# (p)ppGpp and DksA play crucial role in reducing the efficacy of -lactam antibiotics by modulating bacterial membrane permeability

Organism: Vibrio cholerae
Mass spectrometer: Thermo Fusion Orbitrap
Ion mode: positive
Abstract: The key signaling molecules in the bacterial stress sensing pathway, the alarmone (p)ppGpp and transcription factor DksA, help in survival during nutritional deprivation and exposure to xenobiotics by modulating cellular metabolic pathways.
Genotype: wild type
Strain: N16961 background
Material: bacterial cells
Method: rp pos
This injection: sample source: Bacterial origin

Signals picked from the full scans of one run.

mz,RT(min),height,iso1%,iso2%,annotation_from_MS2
237.1096,8.88,7.4e4,-,-,
183.0992,8.88,7.3e4,-,-,
294.1701,8.88,5.8e4,-,-,
293.1358,8.88,5.8e4,-,-,
246.2428,8.91,6.7e4,-,-,
750.1883,8.94,3.3e5,44,-,
233.1512,8.94,1.9e5,-,-,
227.1254,8.94,1.9e5,-,-,
772.1704,8.94,1.0e5,45,-,
205.1434,8.94,8.1e4,-,-,
193.1587,8.97,2.3e5,-,-,C13H21O+
431.1888,8.97,8.9e4,-,-,
207.0991,8.97,8.8e4,-,-,
185.1172,8.97,5.4e4,-,-,
167.1067,9.02,8.0e4,-,-,
275.0890,9.02,7.9e4,-,-,
301.1687,9.02,6.0e4,-,-,
203.1067,9.05,6.0e4,-,-,
240.2015,9.08,1.3e5,-,-,
193.1587,9.11,3.6e5,13,-,
233.1512,9.11,2.4e5,15,-,
283.2244,9.11,1.9e5,-,-,C15H32NaO3+
239.1617,9.11,1.6e5,-,-,
97.1013,9.11,7.6e4,-,-,
151.1118,9.11,5.3e4,-,-,
245.0786,9.14,9.4e5,12,-,
223.0965,9.14,3.4e5,-,-,
177.0547,9.14,3.0e5,-,-,
279.1591,9.14,1.8e5,-,-,C16H23O4+
149.0234,9.14,1.2e5,-,-,
301.1410,9.14,5.7e4,19,-,
279.1203,9.17,5.4e4,-,-,
268.1544,9.20,9.6e5,-,-,
273.1098,9.20,6.6e5,15,-,
191.1066,9.20,1.5e5,16,-,C12H15O2+
283.1541,9.20,1.1e5,-,-,
213.1461,9.20,1.1e5,-,-,
213.0887,9.20,8.3e4,-,-,
193.1223,9.20,4.9e4,-,-,
282.2040,9.23,8.4e5,15,-,
297.2400,9.23,3.6e5,-,-,C16H34NaO3+
301.1047,9.23,1.7e5,-,-,
197.1536,9.23,9.1e4,12,-,
195.1016,9.23,8.2e4,-,-,
296.1493,9.23,7.4e4,-,-,
209.1148,9.23,7.1e4,-,-,
243.1955,9.23,4.9e4,-,-,
228.1959,9.26,1.6e6,14,-,C13H26NO2+
255.1592,9.26,1.2e6,14,-,C14H23O4+
277.1411,9.26,1.0e6,15,-,C14H22NaO4+
272.1856,9.26,5.6e5,-,-,C14H26NO4+
250.1777,9.26,2.9e5,-,-,
309.2036,9.26,1.0e5,-,-,
219.1355,9.26,6.6e4,-,-,
158.1540,9.29,1.3e6,-,-,C9H20NO+
180.1359,9.29,3.1e5,-,-,
247.1304,9.29,2.4e5,11,-,
193.1199,9.29,1.2e5,-,-,
171.1380,9.29,1.2e5,-,-,
242.1751,9.29,1.0e5,-,-,
253.0835,9.29,7.8e4,-,-,
409.1623,9.32,1.4e6,-,-,
404.2069,9.32,1.4e6,-,-,C22H30NO6+
387.1803,9.32,7.8e5,-,-,C22H27O6+
195.1379,9.32,1.6e5,-,-,
217.1199,9.32,7.3e4,-,-,
135.0805,9.32,7.1e4,-,-,
261.1460,9.32,6.4e4,-,-,
298.2433,9.32,6.3e4,-,-,
223.1330,9.32,6.3e4,-,-,
353.6397,9.35,1.2e6,37,-,
706.2718,9.35,5.6e5,41,-,
482.3242,9.35,2.3e5,23,-,
321.1309,9.35,9.4e4,-,-,
136.0734,9.35,7.0e4,-,-,
274.2742,9.38,2.7e6,-,-,
616.1768,9.38,3.4e5,-,-,
235.1693,9.38,2.0e5,18,-,C15H23O2+
179.1067,9.38,1.4e5,-,-,C11H15O2+
289.1410,9.38,9.0e4,-,-,
267.1592,9.38,7.2e4,-,-,
249.1487,9.38,7.1e4,-,-,
177.1274,9.38,5.5e4,-,-,
223.1693,9.41,8.4e4,-,-,
376.2597,9.44,5.7e7,22,2,C21H34N3O3+
398.2416,9.44,1.9e7,23,3,
393.2862,9.44,1.9e7,23,-,
773.4937,9.44,1.0e7,46,12,
768.5381,9.44,5.3e6,47,11,
751.5114,9.44,3.1e6,46,-,
395.2330,9.44,7.7e5,-,-,
476.1842,9.44,6.0e5,23,-,
449.3486,9.44,5.7e5,25,-,
460.2119,9.44,5.0e5,26,-,
421.3173,9.44,5.0e5,27,-,
537.3282,9.44,4.9e5,28,-,
444.2343,9.44,3.0e5,28,-,
414.2155,9.44,2.2e5,23,-,
456.2001,9.44,1.5e5,-,-,
207.6069,9.44,1.4e5,-,-,
466.1554,9.44,1.1e5,17,-,
432.1790,9.44,9.2e4,-,-,
225.1486,9.44,7.8e4,-,-,
672.4923,9.44,7.5e4,42,-,
465.3073,9.44,7.0e4,-,-,
456.3050,9.44,5.4e4,-,-,
230.2479,9.46,2.1e5,-,-,
225.1961,9.46,7.9e4,-,-,
219.1591,9.49,5.0e5,12,-,C11H23O4+
87.0442,9.49,5.5e4,-,-,
115.1119,9.49,5.0e4,-,-,
241.1411,9.52,1.1e6,12,-,C11H22NaO4+
311.1854,9.52,5.9e5,-,-,
251.1279,9.52,5.1e5,-,-,C14H19O4+
273.1098,9.52,4.1e5,-,-,
333.1672,9.52,3.5e5,-,-,
277.1799,9.52,2.6e5,-,-,C17H25O3+
415.3168,9.52,1.0e5,-,-,
583.2551,9.52,9.5e4,34,-,
236.1857,9.52,8.0e4,-,-,
173.1536,9.52,7.6e4,-,-,
235.1330,9.52,6.4e4,-,-,
257.1148,9.52,6.2e4,-,-,
317.1724,9.55,5.5e5,16,-,
449.1490,9.55,2.1e5,-,-,
175.1118,9.55,1.1e5,-,-,
471.1309,9.55,8.5e4,-,-,
295.1905,9.58,3.5e5,-,-,
288.2898,9.58,2.8e5,19,-,
432.2025,9.58,2.4e5,-,-,
410.2206,9.58,2.0e5,-,-,
427.2472,9.58,1.7e5,-,-,
201.1250,9.58,1.2e5,-,-,
250.1186,9.58,9.3e4,-,-,
304.3001,9.61,8.0e6,23,2,C21H38N [M]+
271.1305,9.61,1.2e5,-,-,
170.0964,9.61,1.1e5,-,-,
267.1567,9.61,6.7e4,-,-,
287.1253,9.61,5.1e4,-,-,
201.1275,9.64,8.9e4,-,-,
287.1407,9.64,8.0e4,-,-,
244.2635,9.64,5.9e4,-,-,
223.1094,9.64,4.9e4,-,-,
437.1937,9.67,1.8e6,-,-,
432.2383,9.67,1.8e6,-,-,
415.2117,9.67,9.5e5,-,-,
249.1850,9.67,6.3e5,-,-,C16H25O2+
149.0961,9.67,1.1e5,-,-,
237.1489,9.67,7.7e4,-,-,
195.1016,9.70,2.8e5,12,-,
181.1587,9.70,2.3e5,13,-,
203.1407,9.70,1.0e5,-,-,
221.1537,9.70,8.3e4,-,-,
233.1537,9.73,2.4e5,-,-,C15H21O2+
273.1097,9.73,1.4e5,-,-,
256.2271,9.73,8.5e4,-,-,
116.9860,9.76,4.3e5,-,-,
315.1567,9.76,4.3e5,-,-,
293.1748,9.76,4.1e5,-,-,C17H25O4+
239.1617,9.76,3.8e5,13,-,
412.3210,9.76,2.9e5,32,-,
213.1097,9.76,2.3e5,-,-,
369.3113,9.79,7.4e5,21,-,C21H41N2O3+
228.1959,9.79,1.1e5,-,-,
242.2479,9.79,6.2e4,-,-,
237.1459,9.79,4.8e4,-,-,
392.2545,9.82,8.1e5,-,-,C21H34N3O4+
414.2365,9.82,8.0e5,21,-,
179.1431,9.82,5.5e5,13,-,C12H19O+
409.2810,9.82,3.3e5,-,-,C21H37N4O4+
256.2999,9.82,2.5e5,20,-,
286.2741,9.82,6.8e4,-,-,
213.1250,9.82,4.9e4,-,-,
317.1411,9.82,4.9e4,-,-,
343.2956,9.85,7.3e5,-,-,Lauramidopropyl betaine; C19H38N2O3 [M+H]+
341.0608,9.85,9.6e4,-,-,
319.0788,9.85,7.1e4,-,-,
921.1741,9.85,5.8e4,209,-,
336.1054,9.85,5.5e4,-,-,
297.2400,9.87,4.2e5,18,-,C16H34NaO3+
101.0033,9.87,1.3e5,-,-,
243.1355,9.87,8.6e4,-,-,
253.1410,9.87,5.7e4,-,-,
184.0581,9.87,5.0e4,-,-,
199.1693,9.90,7.6e5,13,-,C12H23O2+
221.1512,9.90,6.8e5,13,-,
261.1461,9.90,3.7e5,-,-,
181.1587,9.90,2.5e5,-,-,
372.2745,9.90,1.2e5,-,-,
625.5522,9.90,1.2e5,-,-,
185.1149,9.90,9.7e4,-,-,
163.1482,9.90,6.0e4,-,-,
203.1431,9.93,9.1e5,14,-,C14H19O+
225.1250,9.93,3.0e5,15,-,C14H18NaO+
316.3211,9.93,1.1e5,-,-,
205.1587,9.93,5.3e4,-,-,
332.3314,9.96,3.8e6,24,-,C23H42N [M]+
251.1643,9.96,3.9e5,-,-,C15H23O3+
296.2221,9.96,3.9e5,-,-,
287.2007,9.96,1.2e5,-,-,
